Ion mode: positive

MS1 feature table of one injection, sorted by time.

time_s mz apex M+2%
1056 678.681 4.5e1 -
1056 549.511 2.8e1 -
1056 613.555 2.3e1 -
1056 569.586 2.2e1 -
1056 124.093 1.6e1 -
1057 624.629 4.0e1 -
1057 531.415 2.2e1 -
1057 217.115 1.9e1 -
1057 701.684 1.5e1 -
1057 586.538 2.6e1 -
1057 401.938 2.3e1 -
1057 585.513 2.1e1 -
1058 674.656 4.6e1 -
1058 510.496 2.9e1 -
1058 520.487 2.5e1 -
1058 906.840 2.4e1 -
1058 482.474 1.8e1 -
1058 556.568 2.8e1 -
1058 571.497 2.5e1 -
1058 551.537 2.4e1 -
1058 326.891 2.1e1 -
1058 877.860 1.8e1 -
1059 616.593 4.5e1 -
1059 129.995 3.4e1 -
1059 694.685 3.3e1 -
1059 583.604 2.6e1 -
1059 631.612 2.4e1 -
1059 938.766 2.3e1 -
1059 809.872 2.0e1 -
1059 605.566 4.0e1 -
1059 603.570 3.1e1 -
1059 601.537 3.0e1 -
1059 102.092 2.1e1 -
1059 294.943 9.8e0 -
1060 584.612 3.0e1 -
1060 656.614 2.9e1 -
1060 496.497 2.2e1 -
1060 406.336 1.7e1 -
1060 469.933 4.1e1 -
1060 688.678 3.7e1 -
1060 838.841 3.7e1 -
1060 770.853 3.6e1 -
1060 617.582 2.6e1 -
1060 720.736 2.3e1 -
1061 658.629 4.2e1 -
1061 621.623 3.9e1 -
1061 629.591 2.8e1 -
1061 443.341 1.8e1 -
1061 654.602 3.2e1 -
1061 610.478 2.5e1 -
1062 562.534 4.5e1 -
1062 540.546 4.5e1 -
1062 628.578 3.6e1 -
1062 587.526 3.5e1 -
1062 512.530 3.0e1 -
1062 401.947 2.9e1 -
1062 535.504 2.9e1 -
1062 537.914 2.8e1 -
1062 217.109 2.2e1 -
1062 215.131 1.8e1 -
1062 504.453 1.4e1 -
1062 331.213 9.3e0 -
1062 646.632 4.5e1 -
1062 607.597 4.4e1 -
1062 619.597 4.3e1 -
1062 574.532 4.1e1 -
1062 626.603 4.0e1 -
1062 522.507 3.7e1 -
1062 802.787 3.1e1 -
1062 413.284 2.8e1 -
1062 714.672 2.3e1 -
1062 710.669 1.7e1 -
1062 773.779 1.4e1 -
1063 660.650 4.3e1 -
1063 273.177 3.9e1 -
1063 643.587 2.7e1 -
1063 614.583 2.7e1 -
1063 521.482 2.2e1 -
1063 666.817 2.1e1 -
1063 593.585 4.4e1 -
1063 551.528 3.6e1 -
1063 575.537 3.4e1 -
1063 601.547 3.2e1 -
1063 129.990 3.1e1 -
1063 625.651 2.8e1 -
1063 511.515 2.1e1 -
1063 326.885 1.9e1 -
1063 773.801 1.4e1 -
1064 553.558 2.7e1 -
1064 645.608 2.4e1 -
1064 500.526 1.2e1 -
1064 692.696 4.1e1 -
1064 603.568 3.6e1 -
1064 534.500 3.2e1 -
1064 587.535 3.1e1 -
1064 525.518 2.0e1 -
1064 746.753 1.7e1 -
1064 731.728 1.6e1 -
1064 147.935 8.1e0 -
1065 642.582 3.3e1 -
1065 599.526 2.7e1 -
1065 130.092 9.1e0 -
1065 577.540 4.1e1 -
1065 631.595 2.8e1 -
1065 682.637 2.6e1 -
1065 714.691 2.6e1 -
1066 644.608 3.9e1 -
1066 706.697 3.4e1 -
1066 672.645 3.2e1 -
1066 520.498 2.1e1 -
1066 655.612 2.0e1 -
1067 553.547 3.7e1 -
1067 546.495 2.9e1 -
1067 647.632 2.9e1 -
1068 518.476 1.8e1 -
1068 650.657 3.9e1 -
1069 103.511 4.3e1 -
1069 102.034 3.6e1 -
1069 124.967 2.7e1 -
1070 178.994 3.7e1 -
1071 475.725 2.2e1 -
1071 169.983 4.0e1 -
1072 112.963 3.9e1 -
1072 458.753 2.1e1 -
1072 508.699 1.4e1 -
1073 103.507 6.1e0 -
1074 214.898 2.6e1 -
1074 199.989 2.8e1 -
1074 291.868 1.6e1 -
1074 202.016 1.6e1 -
1075 129.956 1.6e1 -
1075 110.524 3.7e1 -
1075 117.941 2.0e1 -
1075 102.096 1.2e1 -
1075 105.963 1.2e1 -
1076 296.859 1.6e1 -
1076 117.969 1.3e1 -
1076 140.961 2.9e1 -
1076 525.714 2.1e1 -
1076 136.467 1.4e1 -
1076 187.966 1.0e1 -
1076 167.982 8.1e0 -
1077 109.024 2.0e1 -
1077 127.459 1.4e1 -
1077 377.802 8.4e0 -
1078 450.785 6.2e0 -
1078 494.818 2.6e1 -
1078 406.804 1.8e1 -
1079 254.927 1.5e1 -
1079 125.475 1.4e1 -
1079 113.017 8.2e0 -
1079 155.999 3.9e1 -
1079 277.919 1.3e1 -
1079 102.016 6.7e0 -
1080 145.935 2.4e1 -
1080 102.092 1.6e1 -
1080 148.965 1.6e1 -
1080 151.955 1.8e1 -
1081 276.906 2.7e1 -
1081 111.526 8.2e0 -
1081 102.513 5.1e0 -
1082 304.900 4.5e1 -
1082 238.383 2.1e1 -
1082 271.902 1.9e1 -
1082 494.811 2.6e1 -
1082 214.897 8.5e0 -
1082 158.011 8.1e0 -
1082 292.877 6.1e0 -
1082 107.956 4.3e0 -
1083 112.961 4.1e1 -
1083 509.724 3.2e1 -
1083 270.895 2.0e1 -
1083 146.976 1.9e1 -
1083 125.978 1.1e1 -
1083 165.453 8.1e0 -
1083 276.314 6.4e0 -
1083 480.728 3.4e1 -
1083 248.877 2.1e1 -
1084 100.515 1.6e1 -
1084 108.969 1.1e1 -
1084 454.802 1.0e1 -
1084 235.869 1.0e1 -
1084 145.931 1.9e1 -
1084 316.807 1.0e1 -
1084 404.822 9.9e0 -
1084 231.909 6.1e0 -
1085 318.799 3.7e1 -
1085 285.900 2.6e1 -
1085 185.921 1.4e1 -
1085 552.645 1.2e1 -
1085 264.881 9.8e0 -
1086 234.947 2.0e1 -
1086 117.964 1.6e1 -
1086 151.957 1.4e1 -
1086 202.011 1.1e1 -
1086 144.940 4.1e0 -
1086 471.788 7.3e0 -
1087 288.898 2.0e1 -
1087 217.865 1.7e1 -
1088 259.899 4.5e1 -
1088 262.870 2.0e1 -
1088 117.942 1.9e1 -
1088 152.996 1.3e1 -
1088 127.963 9.1e0 -
1088 369.755 8.7e0 -
1088 208.431 6.1e0 -
1088 165.984 1.0e1 -
1088 111.520 7.1e0 -
1088 136.471 6.4e0 -
1088 102.957 6.1e0 -
1089 115.971 4.3e1 -
1089 453.789 3.0e1 -
1089 125.969 7.1e0 -
1089 201.017 4.2e1 -
1089 303.894 2.5e1 -
1089 169.980 1.8e1 -
1089 294.859 9.1e0 -
1089 113.021 6.1e0 -
1090 451.801 9.1e0 -
1090 595.656 6.1e0 -
1090 100.015 1.2e1 -
1090 364.802 1.1e1 -
1092 293.857 1.7e1 -
1092 110.981 4.4e0 -
1092 193.927 2.2e1 -
1092 264.884 1.2e1 -
1093 126.969 1.3e1 -
1093 149.960 2.2e1 -
1093 151.954 1.0e1 -
1094 304.893 2.0e1 -
1094 367.780 5.1e0 -
1094 201.011 3.8e1 -
1094 131.971 1.1e1 -
1094 118.941 8.1e0 -
1094 296.861 5.1e0 -
1095 146.936 9.1e0 -
1095 410.782 1.1e1 -
1095 172.007 8.3e0 -
1097 408.795 3.3e1 -
1097 131.932 8.1e0 -
1097 597.643 8.1e0 -
1097 165.454 9.1e0 -
1097 153.955 8.1e0 -
1097 161.976 4.7e0 -
1097 113.910 4.1e0 -
1098 124.959 7.1e0 -
1098 141.884 6.6e0 -
1098 276.897 1.9e1 -
1098 453.784 1.8e1 -
1098 135.947 1.7e1 -
1098 244.877 1.1e1 -
1098 130.013 5.1e0 -
1099 303.892 2.1e1 -
1099 145.943 3.4e1 -
1100 241.894 1.5e1 -
1101 277.929 7.1e0 -
1101 265.876 5.1e0 -
1103 114.974 3.0e1 -
1103 145.929 2.5e1 -
1103 260.905 8.1e0 -
1104 102.095 1.4e1 -
1104 305.913 1.0e1 -
1104 414.757 9.1e0 -
1104 262.867 1.4e1 -
1104 100.936 1.2e1 -
1104 172.007 6.0e0 -
1104 100.012 5.1e0 -
1104 138.976 5.1e0 -
1104 311.850 5.1e0 -
1105 141.875 6.2e0 -
1106 111.025 1.1e1 -
1106 185.988 2.6e1 -
1106 303.890 1.2e1 -
1106 100.511 7.1e0 -
1107 133.929 5.1e0 -
1107 103.959 5.1e0 -
1108 107.072 5.1e0 -
1108 112.960 1.6e1 -
1108 247.876 5.6e0 -
1109 135.950 1.8e1 -
1109 107.953 8.1e0 -
1110 338.854 8.1e0 -
1110 105.967 5.1e0 -
1110 155.968 5.1e0 -
1111 408.793 2.2e1 -
1111 163.948 8.1e0 -
1111 201.012 1.9e1 -
1112 300.892 5.1e0 -
1112 146.945 1.3e1 -
1113 115.965 9.3e0 -
1113 186.966 2.5e1 -
1113 125.968 6.1e0 -
1114 182.978 3.1e1 -
1114 135.950 2.2e1 -
1114 184.989 1.3e1 -
1114 145.932 2.5e1 -
1114 363.792 1.2e1 -
1115 130.974 4.3e1 -
1115 263.879 2.2e1 -
1115 103.969 5.5e0 -
1115 218.871 5.1e0 -
1116 135.953 2.5e1 -
1116 115.981 1.2e1 -
1116 112.960 7.1e0 -
1116 101.972 6.6e0 -
1117 293.854 8.3e0 -
1117 146.947 1.6e1 -
1118 111.972 1.1e1 -
1118 100.971 5.1e0 -
1119 184.993 9.1e0 -
1119 138.983 6.1e0 -
1119 125.971 6.8e0 -
1121 291.868 8.1e0 -
1121 143.966 3.9e1 -
1121 160.994 2.0e1 -
1122 137.971 5.1e0 -
1124 135.949 2.9e1 -
1124 107.954 1.2e1 -
1124 131.933 7.1e0 -
1125 102.094 1.6e1 -
1125 145.937 2.9e1 -
1125 241.896 1.1e1 -
1125 147.947 7.1e0 -
1126 114.972 1.5e1 -
1126 193.924 1.3e1 -
1126 184.988 8.2e0 -
1126 155.003 2.6e1 -
1126 102.955 5.3e0 -
1127 258.894 2.8e1 -
1127 101.973 5.1e0 -
1128 408.801 1.7e1 -
1128 338.835 5.1e0 -
1128 128.958 3.3e1 -
1128 202.023 5.1e0 -
1128 147.937 5.1e0 -
1129 201.012 1.3e1 -
1130 246.872 2.1e1 -
1131 102.948 5.1e0 -
1131 155.007 2.9e1 -
1132 185.994 1.8e1 -
1132 112.966 5.1e0 -
1133 159.970 1.8e1 -
1133 101.965 7.1e0 -
1133 117.942 3.7e1 -
1133 145.932 2.3e1 -
1134 139.970 3.2e1 -
1134 163.946 1.7e1 -
1134 114.969 1.2e1 -
1134 141.002 6.1e0 -
1134 241.895 1.2e1 -
1134 414.760 6.1e0 -
1135 263.885 1.4e1 -
1136 158.971 4.5e1 -
1136 177.998 6.1e0 -
1136 287.895 6.1e0 -
1138 100.933 1.3e1 -
1138 140.967 8.1e0 -
1139 143.966 3.7e1 -
1139 408.788 1.5e1 -
1140 128.956 2.8e1 -
1140 102.098 1.3e1 -
1140 101.967 5.1e0 -
1140 139.974 2.3e1 -
1141 142.965 2.9e1 -
1141 130.974 2.7e1 -
1141 160.990 1.7e1 -
1141 163.945 1.3e1 -
1141 174.039 9.1e0 -
1142 116.950 8.1e0 -
1143 220.040 7.1e0 -
1143 175.979 5.1e0 -
1143 135.948 3.4e1 -
1143 111.971 6.1e0 -
1144 155.008 2.7e1 -
1144 145.932 2.3e1 -
1144 201.017 1.1e1 -
1145 143.964 3.0e1 -
1145 182.986 1.5e1 -
1145 100.937 1.5e1 -
1146 241.890 9.1e0 -
1146 235.875 6.1e0 -
1147 263.875 1.2e1 -
1148 116.957 6.1e0 -
1148 135.950 3.6e1 -
1148 128.030 6.1e0 -
1149 297.093 5.7e0 -
1150 158.966 4.4e1 -
1150 220.050 1.0e1 -
1152 159.977 1.5e1 -
1152 142.974 2.3e1 -
1152 100.937 1.6e1 -
1153 160.996 1.9e1 -
1153 201.013 8.1e0 -
1154 179.076 5.1e0 -
1155 117.940 3.3e1 -
1155 140.962 5.1e0 -
1155 195.916 9.9e0 -
1156 158.968 4.0e1 -
1156 101.969 9.1e0 -
1157 163.945 1.8e1 -
